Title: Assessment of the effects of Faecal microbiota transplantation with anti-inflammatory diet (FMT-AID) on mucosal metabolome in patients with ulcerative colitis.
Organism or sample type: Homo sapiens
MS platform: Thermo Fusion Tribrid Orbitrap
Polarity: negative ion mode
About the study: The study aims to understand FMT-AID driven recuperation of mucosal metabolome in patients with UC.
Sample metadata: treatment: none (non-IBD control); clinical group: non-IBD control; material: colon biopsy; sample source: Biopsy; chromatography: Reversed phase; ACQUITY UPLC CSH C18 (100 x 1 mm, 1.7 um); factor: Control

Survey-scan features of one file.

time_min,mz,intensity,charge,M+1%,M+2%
9.06,299.032,2.9e4,-,-,-
9.06,132.900,1.9e4,-,-,-
9.06,207.012,1.4e4,-,-,-
9.06,327.164,1.4e4,-,-,-
9.06,367.159,1.3e4,-,-,-
9.09,183.103,2.5e5,-,-,-
9.09,253.109,2.0e5,-,-,-
9.09,154.991,1.6e5,-,-,-
9.09,225.114,1.3e5,-,-,-
9.09,209.082,7.0e4,-,-,-
9.09,156.988,4.9e4,-,-,-
9.09,283.156,3.2e4,-,-,-
9.09,166.051,2.7e4,-,-,-
9.09,227.090,2.6e4,-,-,-
9.09,541.267,2.5e4,-,-,-
9.09,484.239,1.9e4,-,-,-
9.09,454.236,1.4e4,-,-,-
9.12,240.052,1.6e5,1,9,-
9.12,272.187,1.3e5,-,-,-
9.12,464.316,1.2e5,1,24,-
9.12,136.892,1.0e5,-,-,-
9.12,462.300,8.3e4,-,-,-
9.12,341.115,3.1e4,-,-,-
9.12,314.989,2.3e4,-,-,-
9.12,232.993,2.0e4,-,-,-
9.12,381.229,1.8e4,-,-,-
9.12,493.226,1.5e4,-,-,-
9.12,365.198,1.5e4,-,-,-
9.12,369.175,1.4e4,-,-,-
9.14,407.208,1.1e5,-,-,-
9.14,387.240,1.0e5,1,19,-
9.14,215.052,5.5e4,-,-,-
9.14,417.214,4.3e4,-,-,-
9.14,676.165,2.4e4,-,-,-
9.14,164.072,1.7e4,-,-,-
9.17,313.203,2.0e5,1,15,-
9.17,187.134,1.3e5,-,-,-
9.17,153.869,1.1e5,-,-,-
9.17,819.385,9.2e4,1,45,-
9.17,223.134,6.9e4,-,-,-
